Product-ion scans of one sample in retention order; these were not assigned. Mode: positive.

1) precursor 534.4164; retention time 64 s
strong (>30%): 517.3633
medium (5-30%): 133.0852 233.1896 234.1931 277.2144 278.2186 279.2216 404.2370 405.2377
weak (<5%): 89.0601 121.0643 165.0901 177.1118 235.1955

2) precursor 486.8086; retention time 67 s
strong (>30%): 471.3344
medium (5-30%): 271.1600 359.2018
weak (<5%): 73.0290

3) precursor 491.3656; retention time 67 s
strong (>30%): 474.3382 491.3654
medium (5-30%): 361.2105 362.2169
weak (<5%): 121.0652 134.0894 165.0911 233.1930 278.2145 279.2195 280.2239 360.2049 473.3295

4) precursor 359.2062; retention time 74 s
strong (>30%): 121.0613 165.0902 229.1336 230.1334 342.2602
medium (5-30%): 57.0743 77.0408 122.0657 122.0867 148.0958 167.0993 228.1265
weak (<5%): 135.0866

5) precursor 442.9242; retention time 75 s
strong (>30%): 315.1817 427.3105
medium (5-30%): 59.0623 165.0938 209.1197 364.7208
weak (<5%): 57.0711 177.1165 178.1116

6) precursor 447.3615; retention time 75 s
strong (>30%): 317.1870 430.3111
medium (5-30%): 316.1848 318.1877 429.3129
weak (<5%): 89.0597 121.0630 122.0687 134.0895 165.0919 166.0950 234.1890 278.2171 280.2256

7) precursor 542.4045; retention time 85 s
strong (>30%): 542.4061
medium (5-30%): 88.1133
weak (<5%): 102.1271 223.0475

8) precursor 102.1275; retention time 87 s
strong (>30%): 60.0471 102.1299
medium (5-30%): 60.0849
weak (<5%): 58.0680 84.0848

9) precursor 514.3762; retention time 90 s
strong (>30%): 514.3754
medium (5-30%): 88.1135 133.0848 165.0908 177.1118 259.2066 303.2324 329.2065 359.2033 406.2480 414.7610 415.2043 497.3455
weak (<5%): 328.2074

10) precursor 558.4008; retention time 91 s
strong (>30%): 558.4024
medium (5-30%): 458.7860 541.3736
weak (<5%): 88.1138 89.0618 133.0863 177.1133 303.2305 373.2393 403.2341 417.2859 429.2081 450.2748 450.7756

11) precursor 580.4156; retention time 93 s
strong (>30%): 580.4160
medium (5-30%): 133.0854 177.1135 184.0715 472.2802 480.8002
weak (<5%): 89.0595 131.0691 221.1367 239.1435 265.1628 563.3328 563.4061 571.9041

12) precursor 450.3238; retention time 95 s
strong (>30%): 433.1560 441.8078 450.3214
medium (5-30%): 57.0784 91.0549 121.0699 223.9256 275.2337 319.2620 364.7255
weak (<5%): 99.1187 165.0939 177.1091 215.1418

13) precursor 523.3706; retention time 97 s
strong (>30%): 523.3680
medium (5-30%): 177.1093 184.0731 422.2576 430.7573 514.8609 521.7056
weak (<5%): 89.0614 133.0845 165.0915 289.2641 333.2883 458.7983 459.2942

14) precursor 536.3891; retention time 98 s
strong (>30%): 436.7780 536.3886
medium (5-30%): 133.0854 177.1089 221.1410 281.0464 428.2571 519.3757 520.3251
weak (<5%): 89.0608 187.1095 199.1269 519.1586 519.3580

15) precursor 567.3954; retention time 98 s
strong (>30%): 567.3937
medium (5-30%): 530.8486 558.8811
weak (<5%): 89.0599 121.0608 131.0716 133.0858 165.0940 177.1113 265.1753 333.2702 474.7923 502.8229 559.3645

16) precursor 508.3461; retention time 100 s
strong (>30%): 508.3490
medium (5-30%): 100.1142 165.0822 177.1148 228.9987 435.1645 435.1851 448.1591 467.1884 471.8217 491.2203 491.2432 491.2948 499.8357

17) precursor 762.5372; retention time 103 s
strong (>30%): 762.5356
medium (5-30%): 274.0569 516.3540 745.3708 745.4976
weak (<5%): 89.0625 177.1102 184.0720 275.0544 331.2626 516.3708 562.3118 689.4606 745.5317

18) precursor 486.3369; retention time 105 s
strong (>30%): 486.3378
medium (5-30%): 121.0648 315.1792 329.1623 393.7294 441.3221 449.8001 469.3459 477.8119
weak (<5%): 87.0475 89.0608 191.0883 421.7541 484.8008

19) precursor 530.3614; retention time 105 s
strong (>30%): 359.2079 513.3790 530.3630
medium (5-30%): 121.0665 133.0848 177.1076 209.1177 275.2396 319.2615 401.2511 437.7575 465.7844 493.8087 521.8441

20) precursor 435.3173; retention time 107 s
strong (>30%): 183.0426 229.0033 426.8081 435.3217
medium (5-30%): 57.0728 89.0610 121.0669 133.0860 165.0311 309.1813 333.2802 379.1136 397.2485 398.7787

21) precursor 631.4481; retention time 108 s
strong (>30%): 631.4510
medium (5-30%): 516.3218 614.4356
weak (<5%): 89.0608 133.0810 177.1105 221.1333 277.2121 524.8100 524.8345 608.3843 614.3012 622.9212 623.4178

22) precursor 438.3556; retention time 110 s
strong (>30%): 438.3560
medium (5-30%): 57.0722 100.1142 151.0773 197.0803 197.0997 309.2025 309.2214 421.3461
weak (<5%): 103.0377 121.0784 239.1383

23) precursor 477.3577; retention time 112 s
strong (>30%): 362.2136 370.7361 477.3583
medium (5-30%): 133.0869 177.1143
weak (<5%): 348.7195 362.7210

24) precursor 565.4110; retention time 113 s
strong (>30%): 458.7833 565.4106
medium (5-30%): 133.0843 199.1167 221.1367 237.1636 450.2759 548.2628 548.3455 556.9024 563.5828
weak (<5%): 89.0606 121.0642 265.1610

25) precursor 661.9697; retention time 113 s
strong (>30%): 645.4582 661.9698
medium (5-30%): 89.0601 131.0682 133.0858 177.1120 221.1406 265.1740 319.2601 363.2880 533.3263 547.3482 589.3857 653.4560

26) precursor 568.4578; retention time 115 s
strong (>30%): 510.3545 568.4544
medium (5-30%): 100.1111 184.0723 492.3488

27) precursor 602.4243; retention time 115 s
strong (>30%): 602.4269
medium (5-30%): 473.2766 529.3372 585.3972
weak (<5%): 133.0861 267.1256 279.1419 289.2549 319.2634 333.2729 335.2219 391.2863 417.2047 417.2212

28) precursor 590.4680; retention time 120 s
strong (>30%): 573.4268
medium (5-30%): 102.1274 133.0839 165.0950 166.0892 209.1176 334.2835 335.2861 404.2365 405.2366 461.3114 517.3697 532.3385 572.4312

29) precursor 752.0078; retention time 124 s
strong (>30%): 735.4828 752.0042
medium (5-30%): 277.2147 708.4916 743.4972 750.1306
weak (<5%): 133.0843 177.1139 233.1889 321.2466 687.4294 691.4319 725.4673 743.4745

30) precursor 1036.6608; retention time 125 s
strong (>30%): 531.2715 1036.6604
medium (5-30%): 548.2944
weak (<5%): 277.2108 307.1097 397.1974 548.3135

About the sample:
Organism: Rattus norvegicus
Sample: strain: high capacity runner (HCR); material: isolated skeletal muscle mitochondria (gastrocnemius); method: positive mode; treatment: rest (no exercise)
Data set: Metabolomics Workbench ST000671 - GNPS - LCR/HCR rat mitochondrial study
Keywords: Metabolomics Workbench, ST000671, MS analysis
